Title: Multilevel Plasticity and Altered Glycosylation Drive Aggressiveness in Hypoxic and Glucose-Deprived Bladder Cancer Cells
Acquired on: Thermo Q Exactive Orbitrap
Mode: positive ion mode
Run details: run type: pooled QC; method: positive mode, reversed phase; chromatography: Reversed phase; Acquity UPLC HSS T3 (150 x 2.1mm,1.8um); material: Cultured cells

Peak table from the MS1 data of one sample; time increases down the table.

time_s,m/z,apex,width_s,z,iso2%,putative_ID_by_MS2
59,127.980,1.2e6,13,-,-,
59,177.958,7.2e5,18,-,-,
59,234.956,4.0e5,13,-,-,
61,172.956,1.6e6,18,-,-,
61,193.930,9.9e5,24,-,-,
61,174.953,5.2e5,18,-,-,
62,131.930,1.6e6,24,-,-,
62,134.039,1.5e6,13,-,-,
62,133.927,5.0e5,22,-,-,
62,102.034,4.9e5,13,-,-,
62,181.979,3.9e5,17,-,-,
63,143.040,2.7e6,13,-,-,
63,154.990,2.0e6,13,1,-,
63,110.020,1.2e6,12,-,-,
63,123.041,5.0e5,13,1,-,
63,111.024,3.7e5,20,-,-,
65,98.513,4.1e6,14,-,-,
65,79.022,1.8e6,21,-,-,
66,149.940,6.2e5,22,-,-,
67,126.956,4.7e5,27,-,-,
68,128.951,7.1e6,26,1,-,
68,144.982,4.0e5,16,-,-,
70,172.977,1.9e6,13,1,-,
70,155.068,5.0e5,17,-,-,
74,163.039,5.0e6,40,1,-,
74,148.977,2.2e6,23,-,-,
74,158.961,2.0e6,47,-,-,
74,73.066,1.4e6,148,-,-,
74,121.065,1.1e6,107,1,-,
74,146.961,8.9e5,25,-,-,
74,109.102,8.9e5,361,-,-,
74,159.065,7.4e5,318,-,-,
74,139.112,7.2e5,423,-,-,
74,79.019,6.8e5,48,-,-,
74,127.112,4.0e5,279,-,-,
75,141.959,1.1e7,45,1,1,
75,159.969,2.1e6,76,1,-,
75,140.962,1.9e6,337,1,19,
75,103.039,1.7e6,23,1,-,
75,101.060,1.5e6,100,1,-,
75,107.951,1.0e6,25,-,-,
75,99.081,9.7e5,65,1,-,C6H11O+
75,110.009,8.2e5,238,-,-,
75,133.086,7.6e5,109,1,-,
75,128.019,7.1e5,84,1,-,
75,139.963,6.6e5,175,-,-,
75,102.971,4.5e5,53,-,-,
75,158.972,3.9e5,75,-,-,
78,137.046,1.1e8,5,1,-,
78,308.091,2.5e7,5,1,4,
78,123.056,2.0e7,5,1,-,Nicotinamide; C6H6N2O [M+H]+
78,159.028,7.9e6,6,1,-,
78,182.081,5.0e6,4,1,-,
78,150.058,4.3e6,4,-,-,Methionine; C5H11NO2S [M+H]+
78,295.066,2.4e6,4,-,-,
78,133.032,1.9e6,4,-,-,
78,136.076,1.6e6,5,-,-,
78,175.002,1.5e6,5,-,-,
78,153.041,1.4e6,4,-,-,
78,348.070,1.4e6,4,-,-,
78,165.055,1.3e6,4,-,-,
78,130.050,1.2e6,5,-,-,
78,113.035,1.2e6,5,-,-,
78,138.043,1.1e6,4,-,-,
78,174.034,1.0e6,6,-,-,
78,174.992,8.3e5,6,-,-,
78,204.123,6.7e5,4,-,-,
78,133.008,6.5e5,5,-,-,
78,136.062,6.1e5,6,-,-,
78,185.985,5.6e5,6,-,-,
78,330.073,5.5e5,4,-,-,
78,206.048,4.9e5,4,-,-,
78,112.051,4.2e5,4,-,-,
78,318.119,4.1e5,5,-,-,
78,147.044,4.0e5,8,-,-,
78,170.012,4.0e5,5,-,-,
78,119.050,3.7e5,4,-,-,
80,70.013,6.9e5,62,-,-,
84,130.967,6.3e6,57,1,-,
84,128.971,3.9e5,54,-,-,
85,125.986,3.3e6,12,-,-,
85,102.014,3.2e6,30,-,-,
85,155.974,3.7e5,310,-,-,
87,120.024,6.1e6,30,-,-,
87,86.097,2.9e6,12,1,-,
87,161.096,5.4e5,425,-,-,
88,132.102,1.7e7,6,1,-,
88,268.104,2.8e6,6,1,-,
88,269.088,2.1e6,5,-,-,
88,291.070,1.3e6,5,-,-,
88,307.044,6.4e5,5,-,-,
88,284.099,6.4e5,6,-,-,
88,152.057,6.4e5,6,-,-,
89,130.008,1.1e6,192,-,-,
90,163.123,6.6e5,41,1,-,
92,148.977,2.2e6,19,1,-,
94,150.055,9.6e5,5,-,-,
94,276.897,4.3e5,64,-,-,
96,120.024,6.3e6,165,-,-,
96,84.081,3.6e6,19,-,-,
100,99.014,4.0e5,19,-,-,
102,90.526,2.9e6,31,-,-,
103,166.086,2.2e7,5,1,-,C9H12NO2+
103,120.081,2.1e7,5,1,-,
103,103.055,9.6e5,5,-,-,
103,250.093,7.2e5,5,-,-,
103,131.049,4.2e5,4,-,-,
106,158.003,6.3e5,202,-,-,
109,220.118,2.2e6,4,-,-,
110,141.959,7.9e6,29,-,-,
110,171.993,2.1e6,238,-,-,
112,232.154,4.4e6,5,1,-,CAR 4:0; C11H21NO4 [M+H]+
112,131.974,1.6e6,263,-,-,
112,153.993,6.1e5,23,1,-,
112,201.008,4.8e5,83,-,-,
115,709.933,7.9e5,5,-,-,
115,621.443,6.7e5,5,-,-,
115,621.569,6.5e5,5,-,-,
115,828.087,3.9e5,6,-,-,
115,710.363,3.6e5,6,-,-,
116,621.318,7.9e5,6,-,-,
116,710.220,6.1e5,5,-,-,
116,709.790,5.9e5,5,-,-,
116,710.077,5.9e5,6,-,-,
116,621.193,4.3e5,6,2,-,
118,146.118,5.8e5,5,-,-,
119,188.071,4.8e6,4,1,-,
119,298.097,4.5e6,5,1,-,C11H15N5O3S [M+H]+
119,205.097,3.9e6,4,1,-,Tryptophan; C11H12N2O2 [M+H]+
119,136.062,5.3e5,5,-,-,
120,200.047,1.0e8,5,1,33,
120,154.042,2.9e7,5,1,31,C8H9ClN+
120,84.081,4.9e6,171,1,-,C5H10N+
120,118.065,2.5e6,5,-,-,C8H8N+
120,706.081,3.6e5,8,-,-,
123,167.107,7.3e5,22,1,-,
124,99.014,3.8e5,16,-,-,
125,225.110,3.8e5,20,-,-,
127,180.102,3.9e5,4,-,-,
128,174.185,1.3e6,10,1,-,
130,246.170,4.2e6,8,1,-,
130,102.014,3.6e6,200,-,-,
130,155.107,5.0e5,28,-,-,
132,130.159,5.4e6,20,1,-,
137,122.097,5.0e6,28,1,-,
137,183.102,1.1e6,19,1,-,
138,110.522,4.4e5,15,-,-,
143,215.125,5.9e5,9,-,-,
144,109.023,4.2e5,23,-,-,
145,141.959,7.1e6,32,-,-,
152,89.507,4.2e6,15,-,-,
152,240.180,8.7e5,8,1,-,C10H22O5 [M+NH4]+
152,107.086,5.4e5,23,-,-,
152,170.118,4.0e5,5,-,-,
153,123.117,8.9e5,11,-,-,
156,164.143,3.7e5,425,-,-,
158,198.001,3.8e5,210,-,-,
161,153.091,3.6e5,44,-,-,
162,211.133,5.8e5,15,1,-,
163,230.890,3.8e5,237,-,-,
165,81.521,3.5e6,71,-,-,
165,123.041,2.5e6,56,-,-,
165,109.023,4.8e5,10,-,-,
171,165.091,2.5e6,9,1,-,C10H13O2+
171,143.049,1.2e6,9,-,-,
171,116.107,6.8e5,16,-,-,
171,267.054,6.0e5,9,1,-,
171,131.541,5.6e5,9,-,-,
171,122.536,3.7e5,9,-,-,
172,113.964,2.0e7,312,1,-,
172,114.964,5.8e5,297,-,-,
172,137.060,4.4e5,382,1,-,
173,89.507,4.6e6,28,-,-,
173,251.185,9.2e5,9,1,-,
173,179.990,3.8e5,215,-,-,
173,273.167,3.6e5,9,-,-,
175,109.023,5.3e5,13,-,-,
176,309.126,4.6e5,6,-,-,
177,111.969,1.6e6,303,-,-,
177,218.211,1.0e6,5,-,-,
178,141.959,7.1e6,147,-,-,
182,110.522,7.4e5,44,-,-,
182,262.238,3.7e5,4,-,-,
183,97.515,5.4e5,293,-,-,
185,109.023,5.3e5,8,-,-,
186,247.943,1.2e6,211,-,-,
187,81.521,3.6e6,33,-,-,
190,284.058,4.9e5,6,-,-,
192,143.040,1.2e7,214,-,-,
192,216.196,1.4e6,5,1,-,C12H26NO2+
195,136.022,2.8e7,446,-,-,C7H6NS+
196,89.507,4.5e6,5,-,-,
198,287.889,6.2e5,226,-,-,
200,198.149,4.3e5,5,-,-,
205,109.023,6.3e5,12,-,-,
205,236.113,4.4e5,120,-,-,
205,113.966,4.0e5,5,-,-,
211,183.078,6.4e5,5,-,-,
213,99.014,5.3e5,112,-,-,
215,89.507,4.7e6,21,-,-,
215,81.521,3.7e6,16,-,-,
215,130.123,5.2e5,10,-,-,
216,163.075,5.4e5,12,-,-,
217,171.149,6.9e5,26,1,-,
221,109.023,5.8e5,19,-,-,
225,98.513,7.0e6,324,-,-,
225,144.043,5.4e5,200,-,-,
228,81.521,3.8e6,7,-,-,
228,109.023,6.1e5,5,-,-,
230,112.967,3.7e6,407,1,-,
230,219.948,5.5e5,193,-,-,
231,98.014,1.3e6,427,-,-,
231,212.164,5.9e5,6,-,-,
231,203.976,4.0e5,187,-,-,
231,136.030,3.9e5,24,-,-,
232,90.526,4.6e6,171,-,-,
232,81.521,4.2e6,5,-,-,
232,110.522,9.1e5,50,-,-,
232,199.975,5.6e5,281,-,-,
232,73.533,4.9e5,328,-,-,
233,89.507,5.2e6,5,-,-,
233,246.243,7.3e5,6,1,-,
233,231.971,6.3e5,193,-,-,
233,91.028,3.6e5,126,-,-,
235,82.538,1.2e6,409,-,-,
236,89.507,5.0e6,9,-,-,
237,244.206,1.5e6,7,1,-,
239,136.014,3.6e5,17,-,-,
243,84.960,8.9e5,366,-,-,
243,109.023,7.0e5,15,-,-,
243,300.920,4.3e5,243,-,-,
243,90.009,3.7e5,40,-,-,
245,81.521,4.0e6,16,-,-,
245,99.014,4.1e5,19,-,-,
251,109.023,7.0e5,176,1,-,
252,110.522,9.1e5,51,-,-,
252,180.990,6.9e5,276,-,-,
256,79.022,2.9e6,210,-,-,
260,89.507,5.0e6,9,-,-,
260,81.521,4.0e6,21,-,-,
261,151.112,3.6e5,139,-,-,
262,144.138,8.5e5,7,-,-,
263,226.180,3.0e6,7,1,-,
263,244.191,2.1e6,7,1,-,C13H26NO3+
269,216.159,3.7e5,7,-,-,
272,212.020,1.8e6,9,1,10,
273,188.107,4.8e5,697,-,-,C12H14NO+
274,163.039,4.8e6,424,-,-,
274,328.915,4.4e5,183,-,-,
276,169.122,3.7e5,20,-,-,
277,143.997,8.5e5,429,-,-,
277,99.014,4.6e5,20,-,-,
277,173.165,3.6e5,11,-,-,
278,81.521,4.0e6,9,-,-,
281,151.035,1.8e6,397,-,-,
281,152.995,1.3e6,284,-,-,
281,155.994,8.5e5,273,-,-,
281,82.014,5.6e5,381,-,-,
281,112.979,5.1e5,373,-,-,
282,99.014,4.4e5,25,-,-,
283,89.507,4.8e6,6,-,-,
283,81.521,4.3e6,17,-,-,
283,111.081,6.0e5,384,-,-,
283,90.009,3.7e5,7,-,-,
284,89.072,1.9e6,207,-,-,
284,111.092,7.0e5,457,-,-,
285,154.990,2.0e7,287,-,-,
285,182.985,1.1e7,301,-,-,
287,125.986,9.3e6,218,-,-,
287,274.274,6.0e6,10,1,-,
288,110.522,9.5e5,5,-,-,
289,110.020,1.0e7,288,-,-,
289,84.081,4.4e6,34,-,-,
291,79.022,3.2e6,37,1,-,
291,169.977,9.9e5,327,-,-,
291,230.248,8.7e5,9,1,-,
292,318.300,2.0e6,9,1,-,
292,271.916,1.6e6,303,-,-,
292,138.995,9.3e5,289,-,-,
292,97.969,3.8e5,246,-,-,
297,110.522,8.6e5,17,-,-,
299,90.526,4.6e6,225,-,-,
299,89.009,9.4e5,366,-,-,
300,97.992,2.1e6,163,-,-,
300,183.989,5.5e5,290,-,-,
300,155.991,4.5e5,272,-,-,
303,301.141,9.8e5,177,1,-,
304,136.025,5.9e5,5,-,-,
304,113.967,4.2e5,6,-,-,
304,154.994,4.2e5,6,-,-,
305,312.943,5.8e5,264,-,-,
307,123.041,3.5e6,337,-,-,
307,197.001,3.7e5,229,-,-,
309,158.154,1.2e6,11,1,-,
312,145.035,1.2e6,234,-,-,
312,110.522,9.1e5,6,-,-,
313,192.138,5.9e6,9,1,-,C12H18NO+
313,90.009,3.6e5,14,-,-,
314,440.277,3.1e6,9,-,-,LPC 12:0; C20H42NO7P [M+H]+
314,268.115,9.7e5,9,-,-,
314,260.129,7.7e5,9,-,-,
314,239.616,5.3e5,6,-,-,
314,124.041,4.9e5,378,-,-,
315,228.196,1.1e6,15,1,-,C13H26NO2+
315,250.178,6.6e5,16,-,-,
316,84.081,4.4e6,12,-,-,
316,110.522,8.3e5,26,-,-,
319,99.014,3.9e5,15,-,-,
320,125.986,9.1e6,181,-,-,
320,141.959,5.3e6,92,-,-,
325,482.246,3.8e5,10,1,-,
327,440.277,3.0e7,9,1,4,LPC 12:0; C20H42NO7P [M+H]+
327,268.115,7.1e6,10,2,-,
327,104.107,4.8e6,10,1,-,
327,239.616,4.4e6,10,2,-,
327,260.129,3.8e6,10,2,-,
327,467.237,1.8e6,6,2,-,
327,459.250,1.5e6,6,2,-,
327,267.617,1.3e6,9,-,-,
327,462.259,1.3e6,6,1,-,
327,252.140,1.1e6,10,2,-,
327,524.229,1.0e6,10,1,-,
327,310.091,8.7e5,10,2,-,
327,540.202,8.7e5,10,1,-,
327,318.077,5.9e5,10,2,-,
327,494.197,5.3e5,6,-,-,
327,486.210,4.8e5,6,2,-,
327,267.117,4.5e5,10,-,-,
327,247.602,4.2e5,9,2,-,
327,466.739,4.0e5,6,-,-,
327,281.592,3.7e5,10,2,-,
327,289.578,3.7e5,10,2,-,
329,158.154,2.1e6,10,1,-,
333,74.061,5.6e5,348,-,-,
335,81.521,3.8e6,6,-,-,
335,172.170,7.1e5,10,1,-,
338,249.206,3.6e6,10,1,-,C13H29O4+
338,173.154,4.9e5,10,-,-,
339,271.188,7.8e5,9,1,-,
339,270.919,4.0e5,175,-,-,
340,302.305,2.9e6,10,1,-,
340,164.067,3.7e5,327,-,-,
343,346.331,6.2e5,9,1,-,
344,258.279,3.8e5,10,-,-,
346,110.522,8.6e5,10,-,-,
349,167.013,6.5e6,362,-,-,
349,281.094,5.6e5,9,1,-,
350,125.038,5.4e5,373,-,-,
354,81.521,3.8e6,23,-,-,
358,89.072,1.9e6,63,-,-,
359,300.289,3.8e5,9,1,-,
360,84.081,4.4e6,202,-,-,
363,223.096,2.9e6,9,1,-,C12H14O4 [M+H]+
363,172.052,6.7e5,9,2,-,
363,261.052,5.2e5,9,-,-,
363,323.021,4.0e5,9,-,-,
364,149.023,2.4e7,11,1,1,
364,177.055,8.8e6,9,1,-,
364,245.078,3.1e6,9,1,-,
364,180.038,6.2e5,9,2,-,
364,229.105,5.9e5,9,1,-,
364,121.029,4.2e5,20,-,-,
364,190.050,3.9e5,11,-,-,
365,89.507,3.6e6,18,-,-,
365,110.522,7.6e5,79,-,-,
367,81.521,3.9e6,11,-,-,
370,372.311,5.5e5,9,1,-,
377,327.008,1.6e6,10,1,97,
377,317.136,8.6e5,9,1,-,
377,277.143,8.2e5,9,1,-,
377,331.002,5.1e5,10,-,-,
378,102.128,4.7e6,537,1,-,
378,108.081,8.0e5,839,-,-,C7H10N+
378,88.076,4.0e5,761,-,-,
379,79.022,3.2e6,110,-,-,
379,128.107,1.4e6,509,-,-,C7H14NO+
379,100.076,8.9e5,481,1,-,
381,214.126,6.8e5,9,-,-,
383,181.988,2.3e6,382,-,-,
384,81.521,3.8e6,17,-,-,
384,89.507,3.0e6,14,-,-,
386,168.016,3.8e5,338,-,-,
387,153.993,2.4e6,354,-,-,
387,398.326,6.5e5,12,1,-,C23H44NO4+
388,94.046,1.8e6,364,-,-,
389,102.034,7.6e6,339,-,-,
392,330.336,3.4e6,9,1,2,C20H44NO2+
395,374.363,9.3e5,9,1,-,
396,453.167,2.4e6,9,1,5,
397,415.211,6.3e6,8,1,4,
397,432.238,4.6e6,8,1,4,
397,295.110,2.0e6,8,1,-,
397,119.086,1.8e6,382,-,-,
397,437.193,1.7e6,9,1,4,
397,279.138,9.8e5,8,1,27,
397,135.081,8.1e5,382,1,-,
397,294.113,5.3e5,8,-,-,
397,247.596,4.5e5,6,-,-,
397,460.269,4.1e5,9,1,-,
398,81.521,3.6e6,8,-,-,
